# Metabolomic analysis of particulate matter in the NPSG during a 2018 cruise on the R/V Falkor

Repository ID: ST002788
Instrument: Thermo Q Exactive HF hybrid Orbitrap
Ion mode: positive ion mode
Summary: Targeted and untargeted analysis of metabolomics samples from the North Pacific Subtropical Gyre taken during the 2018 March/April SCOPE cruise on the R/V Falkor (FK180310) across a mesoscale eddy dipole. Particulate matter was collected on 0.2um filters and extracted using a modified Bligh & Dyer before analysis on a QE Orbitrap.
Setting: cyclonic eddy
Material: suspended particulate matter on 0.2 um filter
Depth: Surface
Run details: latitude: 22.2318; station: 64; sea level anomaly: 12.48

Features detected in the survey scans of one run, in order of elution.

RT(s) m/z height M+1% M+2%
321 163.033 5.9e4 - -
322 247.167 5.9e4 - -
323 75.100 8.3e4 - -
323 182.118 8.0e4 - -
323 62.982 7.9e4 - -
323 367.029 6.9e4 - -
324 116.052 2.6e5 - -
324 139.030 2.4e5 - -
324 184.064 2.1e5 - -
324 228.092 1.2e5 - -
324 216.123 7.5e4 - -
324 221.154 6.9e4 - -
324 295.153 6.8e4 - -
325 69.045 1.4e5 - -
325 103.087 5.7e4 - -
327 273.133 1.4e5 - -
327 306.155 1.4e5 - -
327 73.077 7.0e4 - -
327 371.206 5.7e4 - -
328 151.123 1.9e5 - -
328 196.133 1.2e5 - -
328 189.123 7.9e4 - -
328 130.050 6.9e4 - -
330 266.160 1.0e5 - -
330 369.189 7.0e4 - -
330 243.207 6.1e4 - -
331 301.164 1.7e5 - -
331 275.149 1.1e5 - -
331 231.123 1.0e5 - -
331 295.190 9.3e4 - -
331 322.222 8.4e4 - -
331 281.175 8.2e4 - -
331 362.253 7.5e4 - -
331 235.133 6.8e4 - -
332 271.190 8.5e4 - -
332 284.149 7.2e4 - -
332 84.081 7.0e4 - -
332 167.118 6.9e4 - -
332 100.937 6.1e4 - -
332 323.188 5.8e4 - -
333 274.165 2.4e5 - -
333 239.128 2.1e5 - -
333 151.087 1.9e5 - -
333 341.157 1.4e5 - -
333 119.992 1.1e5 - -
333 165.988 1.0e5 - -
333 260.186 9.5e4 - -
333 327.142 9.3e4 - -
333 329.196 9.3e4 - -
333 283.283 7.5e4 - -
333 383.205 7.2e4 - -
333 256.154 6.8e4 - -
333 379.215 6.5e4 - -
334 234.134 2.4e5 - -
334 285.132 1.3e5 - -
334 159.117 9.1e4 - -
334 120.972 7.1e4 - -
334 315.143 6.4e4 - -
334 345.190 6.2e4 - -
335 227.212 1.2e5 - -
335 239.164 1.2e5 - -
335 151.148 9.8e4 - -
335 122.547 9.8e4 - -
335 289.165 9.0e4 - -
335 394.207 8.8e4 - -
335 338.181 7.7e4 - -
335 182.067 7.4e4 - -
335 225.207 1.4e5 - -
335 112.084 1.0e5 - -
335 259.118 7.5e4 - -
335 317.159 7.2e4 - -
335 232.118 6.9e4 - -
336 404.228 1.2e5 - -
336 172.116 8.6e4 - -
336 167.143 7.8e4 - -
336 164.107 5.7e4 - -
337 390.212 1.3e5 - -
337 242.150 1.1e5 - -
337 165.127 9.6e4 - -
338 394.244 1.9e5 - -
338 86.097 1.3e5 - -
338 285.030 1.2e5 - -
338 91.030 1.2e5 - -
338 299.185 1.1e5 - -
338 432.259 9.7e4 - -
338 396.037 8.7e4 - -
338 278.211 8.6e4 - -
338 321.210 7.9e4 - -
338 448.290 7.4e4 - -
339 118.123 2.7e5 - -
339 246.170 2.4e5 - -
339 193.155 1.9e5 - -
339 385.184 1.1e5 - -
339 94.547 1.1e5 - -
339 179.143 1.1e5 - -
339 227.329 9.6e4 - -
339 426.270 8.5e4 - -
339 108.081 8.2e4 - -
339 100.025 8.2e4 - -
339 153.127 7.8e4 - -
339 365.237 7.7e4 - -
339 183.076 7.3e4 - -
340 157.086 2.4e5 - -
340 410.239 1.6e5 - -
340 258.134 1.4e5 - -
340 250.128 1.3e5 - -
340 152.057 1.3e5 - -
340 310.186 1.2e5 - -
340 294.155 9.8e4 - -
340 325.163 9.4e4 - -
340 454.265 9.4e4 - -
340 295.153 8.8e4 - -
341 276.144 2.7e5 - -
341 352.197 2.1e5 - -
341 87.094 2.1e5 - -
341 373.093 1.6e5 - -
341 185.154 1.0e5 - -
341 464.285 9.9e4 - -
341 264.180 9.5e4 - -
341 175.112 9.3e4 - -
341 359.206 7.8e4 - -
342 420.259 2.0e5 - -
342 269.138 1.9e5 - -
342 152.107 1.6e5 - -
342 424.254 1.5e5 - -
342 61.048 1.5e5 - -
342 117.991 1.4e5 - -
342 225.148 1.3e5 - -
342 269.175 1.2e5 - -
342 354.939 8.7e4 - -
342 362.181 8.4e4 - -
342 385.222 7.8e4 - -
343 406.244 2.1e5 - -
343 285.170 1.7e5 - -
343 62.073 1.1e5 - -
343 344.207 1.0e5 - -
343 142.069 9.9e4 - -
343 230.175 9.6e4 - -
343 399.199 9.3e4 - -
343 354.212 8.6e4 - -
343 343.211 8.1e4 - -
343 345.190 7.8e4 - -
343 147.092 6.6e4 - -
343 228.131 5.4e4 - -
344 368.228 2.7e5 - -
344 276.196 2.4e5 - -
344 117.756 2.3e5 - -
344 118.419 2.3e5 - -
344 253.143 2.0e5 - -
344 223.133 1.8e5 - -
344 274.274 1.8e5 - -
344 338.217 1.6e5 - -
344 422.238 1.4e5 - -
344 140.068 1.2e5 - -
344 313.996 1.2e5 - -
344 147.117 1.1e5 - -
344 317.134 1.1e5 - -
344 243.159 9.1e4 - -
344 172.133 8.4e4 - -
344 110.105 8.4e4 - -
344 273.170 8.3e4 - -
344 338.181 8.1e4 - -
344 332.243 7.8e4 - -
345 107.086 2.7e5 - -
345 241.143 2.4e5 - -
345 176.139 2.3e5 - -
345 260.149 2.3e5 - -
345 257.138 2.3e5 - -
345 110.060 2.3e5 - -
345 125.107 2.3e5 - -
345 390.248 2.2e5 - -
345 267.159 2.1e5 - -
345 329.157 2.0e5 - -
345 165.114 1.9e5 - -
345 316.212 1.9e5 - -
345 436.254 1.9e5 - -
345 404.264 1.9e5 - -
345 255.122 1.9e5 - -
345 283.154 1.9e5 - -
345 113.071 1.8e5 - -
345 266.223 1.8e5 - -
345 418.243 1.8e5 - -
345 302.160 1.8e5 - -
345 299.148 1.7e5 - -
345 341.196 1.7e5 - -
345 438.270 1.6e5 - -
345 177.091 1.6e5 - -
345 210.113 1.5e5 - -
345 374.217 1.5e5 - -
345 297.169 1.5e5 - -
345 283.115 1.5e5 - -
345 411.989 1.4e5 - -
345 402.248 1.4e5 - -
345 297.131 1.4e5 - -
345 311.147 1.4e5 - -
345 434.275 1.4e5 - -
345 325.201 1.3e5 - -
345 122.071 1.3e5 - -
345 167.154 1.3e5 - -
345 163.112 1.3e5 - -
345 313.163 1.3e5 - -
345 226.144 1.3e5 - -
345 251.127 1.3e5 - -
345 253.180 1.3e5 - -
345 247.166 1.3e5 - -
345 96.081 1.2e5 - -
345 327.179 1.2e5 - -
345 494.296 1.2e5 - -
345 251.164 1.2e5 - -
345 315.180 1.2e5 - -
345 343.174 1.2e5 - -
345 292.139 1.1e5 - -
345 281.138 1.1e5 - -
345 253.105 1.1e5 - -
345 280.263 1.1e5 - -
345 434.238 1.1e5 - -
345 369.189 1.1e5 - -
345 462.270 1.1e5 - -
345 396.223 1.1e5 - -
345 358.222 1.0e5 - -
345 355.174 1.0e5 - -
345 157.170 1.0e5 - -
345 452.249 9.9e4 - -
345 128.071 9.9e4 - -
345 147.984 9.7e4 - -
345 476.286 9.6e4 - -
345 387.200 9.5e4 - -
345 147.080 9.4e4 - -
345 222.149 9.3e4 - -
345 152.082 9.3e4 - -
345 221.117 9.3e4 - -
345 466.265 8.7e4 - -
345 478.301 8.5e4 - -
345 237.112 8.5e4 - -
345 184.105 8.4e4 - -
345 315.301 8.4e4 - -
345 258.170 8.1e4 - -
345 137.060 7.8e4 - -
345 75.100 6.7e4 - -
346 360.238 1.4e5 - -
346 450.270 1.1e5 - -
346 98.069 1.0e5 - -
346 212.136 8.3e4 - -
346 214.107 7.9e4 - -
347 364.197 1.7e5 - -
347 228.159 1.2e5 - -
347 118.019 8.7e4 - -
347 391.284 6.7e4 - -
347 207.102 8.7e4 - -
347 235.133 6.9e4 - -
348 382.244 2.0e5 - -
348 350.181 1.4e5 - -
348 268.154 1.0e5 - -
348 420.223 9.2e4 - -
348 259.154 9.0e4 - -
348 62.982 8.2e4 - -
348 256.154 6.6e4 - -
348 169.069 6.3e4 - -
349 366.212 1.7e5 - -
349 224.128 1.3e5 - -
349 335.189 1.3e5 - -
349 332.170 1.3e5 - -
349 388.233 9.6e4 - -
350 166.098 1.2e5 - -
350 295.190 9.9e4 - -
350 329.196 8.0e4 - -
350 319.195 8.0e4 - -
350 359.206 6.9e4 - -
350 84.081 6.6e4 - -
350 102.055 6.3e4 - -
351 360.201 1.3e5 - -
351 158.101 8.1e4 - -
351 327.142 6.9e4 - -
352 243.123 2.2e5 - -
352 237.911 1.1e5 - -
352 269.088 9.2e4 - -
352 322.222 7.6e4 - -
352 120.972 5.9e4 - -
353 183.138 1.0e5 - -
353 258.170 7.9e4 - -
354 318.155 8.8e4 - -
354 259.118 8.0e4 - -
354 340.197 8.0e4 - -
355 281.175 7.3e4 - -
355 278.196 6.7e4 - -
355 315.301 6.6e4 - -
356 127.075 2.6e5 - -
356 244.191 8.3e4 - -
356 354.212 8.0e4 - -
356 369.228 7.5e4 - -
356 237.112 7.5e4 - -
356 369.189 7.5e4 - -
356 130.050 7.4e4 - -
356 147.092 6.6e4 - -
357 164.057 2.3e5 - -
357 291.070 1.3e5 - -
357 149.082 5.8e4 - -
358 136.051 2.6e5 - -
358 241.154 1.2e5 - -
358 108.081 8.3e4 - -
358 240.123 8.2e4 - -
358 191.107 8.1e4 - -
358 153.102 7.9e4 - -
358 200.128 7.0e4 - -
358 154.081 6.9e4 - -
358 149.060 6.6e4 - -
358 466.265 6.4e4 - -
358 275.149 9.7e4 - -
358 107.072 9.0e4 - -
358 354.051 7.7e4 - -
358 141.054 6.9e4 - -
358 288.144 6.9e4 - -
358 317.159 6.6e4 - -
358 218.103 6.4e4 - -
359 222.134 1.4e5 - -
359 139.086 8.1e4 - -
359 230.175 7.1e4 - -
359 184.133 5.7e4 - -
360 376.196 1.2e5 - -
360 221.154 7.3e4 - -
360 256.154 6.7e4 - -
360 281.138 6.6e4 - -
360 135.102 6.1e4 - -
360 107.049 5.7e4 - -
360 240.142 5.5e4 - -
361 141.031 1.5e5 - -
361 355.174 6.8e4 - -
361 173.081 6.4e4 - -
361 163.033 6.0e4 - -
361 205.122 5.8e4 - -
362 182.081 5.3e4 - -
363 103.051 5.8e4 - -
364 71.050 6.4e4 - -
364 96.089 5.3e4 - -
365 139.143 2.6e5 - -
365 93.138 8.4e4 - -
365 138.137 8.3e4 - -
365 227.091 6.0e4 - -
366 143.107 5.9e4 - -
366 157.170 5.7e4 - -
368 188.071 9.6e4 - -
368 448.254 8.4e4 - -
368 135.102 7.2e4 - -
368 205.097 7.0e4 - -
369 62.982 5.8e4 - -
370 85.065 1.2e5 - -
370 106.065 1.0e5 - -
370 191.089 8.2e4 - -
370 142.086 7.2e4 - -
370 184.105 6.9e4 - -
370 188.092 5.9e4 - -
371 172.133 9.6e4 - -
371 173.117 6.8e4 - -
371 208.116 6.4e4 - -
371 284.149 6.0e4 - -
371 73.532 5.6e4 - -
371 295.153 5.5e4 - -
372 101.079 5.9e4 - -
372 111.067 5.3e4 - -
372 235.133 5.1e4 - -
373 140.079 6.0e4 - -
374 127.112 5.5e4 - -
375 84.045 5.7e4 - -
377 348.148 1.8e5 - -
378 172.097 1.2e5 - -
378 184.097 6.8e4 - -
378 227.091 7.8e4 - -
378 220.118 7.2e4 - -
378 363.221 7.0e4 - -
378 406.207 6.8e4 - -
378 299.185 6.6e4 - -
378 295.153 5.5e4 - -
378 315.301 5.5e4 - -
378 221.154 5.4e4 - -
378 71.050 5.4e4 - -
378 126.091 5.4e4 - -
379 113.096 8.1e4 - -
379 232.118 7.4e4 - -
379 167.143 7.2e4 - -
379 222.149 6.3e4 - -
379 325.163 6.1e4 - -
379 173.081 6.1e4 - -
379 253.105 5.7e4 - -
379 387.200 5.7e4 - -
379 203.092 5.5e4 - -
379 494.296 5.3e4 - -
379 251.985 5.0e4 - -
380 354.051 7.9e4 - -
380 268.154 7.0e4 - -
380 259.154 6.2e4 - -
380 120.972 5.9e4 - -
380 336.326 5.0e4 - -
381 147.092 6.7e4 - -
381 230.175 6.4e4 - -
381 420.223 5.7e4 - -
381 284.149 5.4e4 - -
381 228.131 5.3e4 - -
382 313.044 6.6e4 - -
384 362.254 5.0e4 - -
385 319.195 6.5e4 - -
